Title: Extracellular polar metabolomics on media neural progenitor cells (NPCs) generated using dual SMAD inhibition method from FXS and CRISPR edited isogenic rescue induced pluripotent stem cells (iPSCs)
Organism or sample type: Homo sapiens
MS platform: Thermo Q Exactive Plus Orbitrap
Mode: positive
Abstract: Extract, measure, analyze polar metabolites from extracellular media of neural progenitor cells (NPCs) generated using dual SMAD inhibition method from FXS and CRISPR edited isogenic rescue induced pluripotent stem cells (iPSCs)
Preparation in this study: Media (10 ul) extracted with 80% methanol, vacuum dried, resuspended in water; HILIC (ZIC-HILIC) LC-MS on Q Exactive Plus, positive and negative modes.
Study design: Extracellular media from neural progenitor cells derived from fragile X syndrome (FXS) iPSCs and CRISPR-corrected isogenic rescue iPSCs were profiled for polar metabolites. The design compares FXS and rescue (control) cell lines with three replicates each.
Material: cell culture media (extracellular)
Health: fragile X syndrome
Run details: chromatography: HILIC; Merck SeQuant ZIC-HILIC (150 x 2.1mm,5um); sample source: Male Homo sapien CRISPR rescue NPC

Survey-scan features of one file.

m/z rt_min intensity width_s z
127.123 0.39 3.4e6 23 -
88.076 0.41 4.6e6 30 -
124.087 0.41 4.0e6 35 -
98.072 0.43 6.1e5 42 -
113.107 0.60 2.7e6 45 -
104.071 0.72 1.1e6 7 -
104.107 0.75 3.7e6 10 -
104.071 0.82 1.2e6 9 -
130.159 0.84 1.4e7 36 1
88.076 0.84 4.5e6 12 -
124.087 0.89 4.1e6 14 -
88.076 0.92 4.5e6 13 -
104.107 1.01 3.7e6 17 -
104.071 1.16 1.3e6 19 -
88.076 1.18 4.7e6 13 -
104.071 1.30 1.3e6 10 -
104.107 1.33 3.2e6 22 -
88.076 1.37 4.7e6 10 -
73.077 1.47 7.8e5 111 -
98.072 1.47 7.6e5 71 -
144.982 1.47 7.2e5 43 -
104.071 1.54 1.3e6 13 -
113.107 1.61 2.7e6 61 -
237.196 1.61 1.0e6 45 -
88.076 1.64 4.8e6 16 -
127.123 1.64 4.4e6 75 -
124.087 1.64 4.3e6 58 -
171.113 1.66 2.6e6 45 -
104.107 1.69 3.4e6 23 -
104.071 1.73 1.3e6 10 -
487.268 1.90 1.2e6 7 1
620.437 1.90 1.2e6 10 1
664.463 1.90 9.0e5 10 1
708.489 1.90 6.9e5 10 1
449.312 1.93 2.0e7 10 1
393.286 1.93 4.1e6 10 1
376.259 1.93 2.5e6 10 1
336.228 1.93 2.2e6 10 1
576.410 1.93 1.2e6 10 1
532.384 1.93 1.1e6 10 1
114.092 1.93 1.1e6 12 -
488.358 1.93 9.2e5 10 1
494.370 1.93 8.6e5 9 1
444.332 1.93 6.8e5 10 1
471.294 1.95 1.9e6 12 1
404.207 1.97 1.4e6 12 1
432.238 1.97 1.0e6 12 1
415.211 1.97 9.9e5 12 1
105.070 1.97 6.2e5 12 -
387.180 2.00 3.7e6 12 1
243.183 2.00 4.9e5 13 2
279.093 2.12 7.8e6 10 1
648.380 2.19 6.3e5 12 1
608.385 2.19 5.4e5 13 1
692.406 2.19 4.7e5 12 1
290.269 2.22 8.4e6 12 1
672.408 2.22 1.1e6 12 2
650.395 2.22 1.1e6 13 2
716.434 2.22 8.7e5 12 2
738.447 2.22 6.9e5 16 2
604.353 2.22 6.5e5 10 1
564.359 2.22 6.3e5 12 1
760.460 2.22 5.5e5 13 2
628.382 2.24 1.0e6 13 2
606.369 2.24 9.9e5 13 2
694.421 2.24 9.6e5 14 2
520.332 2.24 7.0e5 12 1
584.356 2.24 6.9e5 12 2
560.327 2.24 5.8e5 10 1
476.306 2.26 7.5e5 53 1
562.343 2.26 5.6e5 12 2
226.180 2.29 2.6e6 9 1
244.190 2.29 9.8e5 9 1
432.280 2.29 7.6e5 70 1
388.253 2.31 9.1e5 66 1
343.295 2.31 5.2e5 10 1
344.227 2.38 9.3e5 75 1
302.196 2.41 1.4e6 7 1
283.175 2.41 9.6e5 69 1
300.201 2.41 7.2e5 59 -
239.148 2.43 2.1e6 19 1
104.071 2.46 1.5e6 27 -
359.120 2.46 1.4e6 10 1
195.123 2.50 1.3e6 29 1
125.071 2.53 2.5e6 90 -
159.113 2.53 6.5e5 20 -
155.118 2.53 6.0e5 13 -
104.118 2.53 5.9e5 40 -
114.091 2.55 1.1e8 11 1
372.222 2.55 8.0e5 57 1
416.248 2.55 7.9e5 43 -
118.065 2.55 7.0e5 13 -
247.166 2.55 5.6e5 29 -
96.081 2.55 5.0e5 9 -
126.055 2.60 1.3e6 17 -
328.196 2.65 6.8e5 63 1
460.274 2.65 5.8e5 39 -
504.301 2.65 4.9e5 36 -
242.284 2.79 2.1e6 24 1
151.096 2.81 6.9e5 17 -
127.123 2.93 2.0e6 37 -
202.180 3.08 1.9e6 24 -
104.071 3.10 1.6e6 40 -
74.097 3.13 2.5e6 33 -
365.156 3.15 5.3e5 75 -
123.059 3.15 5.1e5 14 -
453.209 3.15 4.7e5 57 -
355.063 3.17 2.9e6 16 1
123.055 3.20 9.7e7 13 1
113.107 3.20 2.2e6 53 -
124.052 3.20 6.6e5 14 -
80.050 3.20 5.7e5 16 -
145.133 3.24 7.0e5 87 -
123.051 3.24 5.5e5 14 -
104.071 3.27 1.5e6 9 -
167.093 3.27 1.3e6 17 1
91.055 3.27 9.4e5 39 -
148.042 3.32 9.5e5 19 -
205.064 3.32 7.5e5 21 1
144.065 3.34 5.8e5 26 -
104.071 3.36 1.6e6 11 1
178.122 3.39 4.4e7 62 1
131.118 3.39 1.9e6 39 1
148.097 3.39 5.9e5 150 -
144.982 3.41 9.4e5 179 -
130.086 3.41 5.5e5 22 -
136.062 3.43 8.6e6 85 -
126.055 3.46 1.9e6 67 -
113.107 3.48 2.4e6 20 -
439.327 3.48 1.8e6 26 1
112.087 3.51 6.6e5 92 -
91.055 3.53 8.1e5 24 -
104.071 3.55 1.5e6 6 -
134.060 3.63 3.0e6 6 -
127.123 3.63 2.6e6 36 -
168.069 3.63 2.5e6 176 1
90.092 3.63 1.2e6 76 1
206.025 3.63 1.2e6 131 -
121.040 3.63 1.1e6 19 -
127.087 3.63 9.3e5 77 -
72.081 3.63 9.1e5 47 -
157.170 3.63 6.1e5 32 1
139.050 3.65 7.9e5 22 -
170.073 3.67 1.0e6 9 -
146.027 3.67 6.4e5 19 -
104.071 3.70 1.5e6 13 -
170.081 3.72 1.6e8 16 1
152.070 3.72 2.6e7 17 1
134.060 3.72 4.8e6 13 1
124.076 3.72 1.1e6 17 -
171.078 3.72 6.5e5 14 -
127.123 3.77 2.7e6 6 1
166.097 3.79 8.3e5 162 -
150.055 3.84 2.8e6 14 1
168.065 3.84 2.4e6 14 1
138.102 3.87 9.0e5 99 -
102.128 3.87 6.3e5 145 -
123.055 3.98 4.1e6 103 -
150.112 4.01 1.1e6 23 -
104.071 4.03 1.3e6 6 -
276.195 4.03 8.1e5 192 -
90.092 4.10 1.4e6 107 -
73.077 4.10 6.8e5 159 -
98.072 4.10 6.7e5 166 -
136.062 4.13 1.0e7 96 -
124.087 4.13 4.6e6 92 -
126.055 4.13 2.3e6 90 -
104.107 4.13 2.1e6 36 -
131.118 4.13 1.9e6 55 -
147.113 4.13 1.5e6 146 -
72.081 4.15 1.1e6 17 -
125.071 4.22 2.8e6 59 -
104.071 4.22 1.5e6 13 -
247.166 4.22 5.3e5 135 -
222.116 4.25 3.4e6 20 1
159.149 4.25 9.3e5 14 1
244.097 4.27 5.1e5 20 1
104.071 4.32 1.4e6 6 -
112.051 4.32 5.1e5 22 -
134.027 4.32 5.1e5 13 -
145.133 4.37 8.0e5 99 -
141.102 4.39 8.2e5 123 -
220.118 4.44 1.9e7 20 1
242.099 4.46 2.0e6 27 1
202.107 4.46 1.3e6 29 -
328.138 4.51 5.3e5 27 1
111.092 4.54 9.9e5 46 -
245.095 4.54 7.1e5 24 1
210.133 4.61 4.7e6 17 1
115.087 4.61 1.1e6 121 -
137.046 4.61 5.4e5 19 -
104.071 4.63 1.4e6 17 -
137.065 4.63 5.8e5 179 -
114.066 4.66 1.9e6 23 1
113.107 4.73 3.8e6 73 -
104.071 4.73 1.6e6 16 -
72.081 4.73 1.3e6 32 -
138.102 4.73 1.2e6 43 -
166.072 4.73 1.1e6 21 -
104.118 4.73 1.0e6 19 -
97.076 4.75 7.2e5 171 -
194.084 4.78 8.9e5 47 1
91.055 4.78 7.3e5 9 -
156.042 4.80 1.0e6 79 -
166.086 4.82 9.7e7 13 1
120.081 4.82 9.3e7 13 1
103.054 4.82 6.4e6 13 1
118.065 4.82 2.9e6 9 1
250.051 4.82 2.6e6 30 1
234.077 4.82 2.2e6 30 1
144.081 4.82 1.5e6 13 1
149.060 4.82 1.3e6 13 1
131.049 4.82 1.1e6 13 -
190.086 4.82 8.5e5 13 1
107.049 4.82 7.5e5 13 -
210.050 4.82 7.2e5 21 1
126.103 4.87 6.1e5 62 -
118.065 4.89 2.2e6 10 -
294.154 4.89 2.1e6 19 1
131.118 4.89 2.0e6 10 -
276.144 4.89 1.3e6 16 1
111.092 4.89 9.3e5 6 -
316.136 4.89 4.8e5 17 -
87.092 4.92 8.9e5 46 -
180.138 4.92 6.3e5 50 1
277.114 4.92 5.4e5 34 1
88.076 4.94 8.3e6 24 1
140.118 4.97 1.4e6 130 -
141.102 4.97 1.0e6 57 -
139.098 4.99 1.1e6 14 1
253.121 5.01 5.2e5 17 -
118.086 5.06 2.0e7 181 1
125.071 5.06 2.4e6 24 -
88.076 5.09 7.0e6 21 -
105.102 5.09 5.1e6 99 1
113.107 5.09 3.9e6 31 1
147.113 5.09 1.4e6 20 -
95.061 5.09 1.1e6 182 -
112.051 5.11 6.5e6 17 1
72.081 5.13 1.6e6 29 -
86.097 5.13 1.6e6 6 -
129.102 5.13 8.5e5 162 -
104.107 5.16 2.3e6 67 -
104.071 5.16 1.5e6 9 -
86.097 5.20 1.4e7 6 1
104.118 5.20 1.4e6 29 -
115.087 5.20 1.1e6 41 -
111.092 5.20 1.0e6 28 1
112.087 5.20 7.4e5 87 -
100.112 5.20 5.4e5 176 -
138.102 5.23 1.6e6 33 -
127.087 5.23 1.2e6 105 -
139.123 5.23 7.2e5 60 -
115.123 5.23 5.3e5 66 -
144.102 5.25 5.7e5 7 -
194.102 5.28 2.1e6 179 -
125.071 5.28 2.0e6 14 -
72.081 5.28 1.5e6 10 -
104.071 5.28 1.5e6 20 -
224.128 5.28 1.3e6 135 -
194.117 5.28 9.7e5 139 -
126.103 5.28 8.5e5 30 -
126.066 5.28 4.8e5 14 -
171.113 5.30 3.7e6 181 -
269.107 5.30 5.2e5 103 -
132.102 5.32 7.7e7 11 1
86.097 5.32 3.3e7 11 1
126.055 5.32 1.4e6 7 -
212.095 5.35 1.8e7 48 1
74.097 5.35 6.1e6 86 -
342.216 5.35 1.2e6 8 -
144.102 5.35 7.8e5 7 -
250.093 5.35 7.2e5 102 -
327.205 5.35 6.8e5 7 -
235.074 5.35 6.7e5 16 -
186.123 5.35 4.9e5 139 -
88.076 5.37 4.5e6 10 -
343.200 5.37 4.2e6 10 1
360.179 5.37 2.9e6 10 1
277.061 5.39 1.4e7 17 -
136.062 5.44 4.0e6 24 -
297.158 5.44 6.1e5 10 -
204.123 5.46 1.6e6 14 -
262.091 5.46 8.3e5 13 -
753.256 5.46 6.5e5 13 -
118.086 5.49 1.0e7 20 -
515.160 5.49 2.3e6 20 -
239.222 5.49 1.2e6 10 -
239.068 5.51 3.0e6 10 -
239.140 5.51 2.5e6 8 -
99.091 5.51 1.3e6 13 -
239.057 5.51 8.4e5 17 -
131.118 5.53 2.7e6 38 -
239.078 5.53 1.4e6 10 -
481.195 5.53 7.5e5 10 -
718.302 5.56 1.7e6 15 -
278.065 5.56 9.5e5 17 -
79.478 5.58 1.5e6 13 -
239.106 5.60 2.1e9 24 1
477.204 5.60 5.9e8 18 1
715.302 5.60 3.6e7 15 1
240.104 5.60 1.2e7 18 -
953.400 5.60 1.1e7 15 1
152.037 5.60 1.7e6 17 -
953.902 5.60 1.6e6 11 1
119.300 5.60 1.2e6 18 -
88.076 5.60 1.2e6 7 -
237.091 5.60 5.5e5 35 -
370.200 5.63 4.8e6 18 1
242.098 5.63 7.4e5 24 -
239.093 5.65 1.5e7 23 -
86.097 5.65 1.5e7 14 -
239.089 5.65 6.0e6 21 -
477.168 5.65 4.0e6 18 -
239.143 5.65 2.5e6 18 -
239.066 5.65 2.2e6 14 -
221.095 5.65 1.1e6 23 -
956.400 5.65 9.3e5 14 -
239.116 5.68 8.6e6 24 -
239.125 5.68 3.0e6 25 -
239.122 5.70 6.0e6 24 -
239.082 5.70 2.1e6 24 -
239.133 5.70 2.0e6 23 -
243.105 5.70 9.2e5 23 -
312.194 5.70 8.3e5 31 -
450.193 5.75 1.8e6 21 -
130.159 5.77 2.1e6 7 -
388.156 5.77 2.0e6 13 -
157.133 5.77 4.9e5 91 -
133.032 5.79 6.5e6 16 1
104.053 5.79 1.9e6 14 -
150.058 5.82 1.5e7 14 1
443.195 5.82 2.1e6 13 -
164.092 5.82 1.0e6 17 -
239.158 5.82 6.5e5 13 -
262.128 5.82 5.0e5 14 -
188.070 5.84 7.4e6 16 1
284.163 5.84 5.8e6 37 1
205.097 5.84 4.7e6 14 1
280.138 5.84 5.7e5 13 -
198.025 5.86 1.8e6 13 -
975.382 5.86 1.1e6 14 1
737.284 5.89 4.5e6 16 1
130.159 5.89 3.6e6 17 1
277.061 5.91 1.0e7 21 1
499.186 5.91 6.0e6 18 1
343.200 5.91 5.2e6 18 1
360.179 5.91 3.5e6 17 1
342.216 5.91 1.8e6 17 1
297.159 5.91 8.5e5 21 1
327.205 5.93 1.1e6 14 1
753.252 5.93 7.3e5 16 1
104.071 5.96 1.2e6 13 -
74.097 5.98 6.5e6 18 -
139.050 5.98 1.7e6 9 1
129.102 5.98 1.1e6 13 -
141.102 5.98 9.7e5 10 -
126.103 5.98 8.6e5 10 -
261.087 6.03 9.9e6 27 1
124.087 6.05 3.2e6 51 -
166.086 6.05 1.7e6 6 -
144.982 6.05 1.3e6 46 -
239.089 6.05 1.0e6 6 -
170.081 6.05 6.4e5 6 -
533.123 6.05 6.3e5 6 -
120.081 6.05 5.9e5 6 -
146.980 6.05 5.6e5 43 -
125.071 6.08 2.3e6 23 -
112.051 6.08 8.2e5 16 -
147.113 6.10 3.0e6 53 1
126.055 6.12 9.3e5 23 -
88.076 6.17 7.2e6 6 -
104.071 6.17 1.4e6 6 -
127.087 6.17 1.4e6 23 -
282.119 6.17 1.0e6 16 -
131.118 6.20 4.3e6 37 1
88.076 6.24 7.7e6 10 -
115.123 6.24 9.1e5 46 1
105.102 6.27 6.5e6 16 -
72.081 6.29 6.7e6 6 -
141.102 6.32 1.3e6 20 -
126.055 6.32 1.2e6 20 1
74.097 6.34 6.3e6 7 -
115.087 6.34 1.2e6 30 -
72.081 6.36 2.3e7 6 1
105.102 6.36 7.1e6 24 -
141.102 6.39 1.2e6 9 -
129.102 6.41 2.5e6 36 -
168.069 6.43 1.4e6 71 1
118.086 6.46 7.9e7 17 1
72.081 6.46 3.8e7 11 1
119.090 6.46 4.7e6 14 1
104.118 6.46 2.5e6 7 -
104.071 6.46 1.7e6 20 -
162.050 6.46 5.8e5 14 -
88.076 6.48 8.4e6 31 -
159.113 6.48 5.5e5 70 -
136.062 6.51 9.3e6 49 -
171.113 6.51 3.6e6 63 1
125.071 6.51 2.0e6 11 -
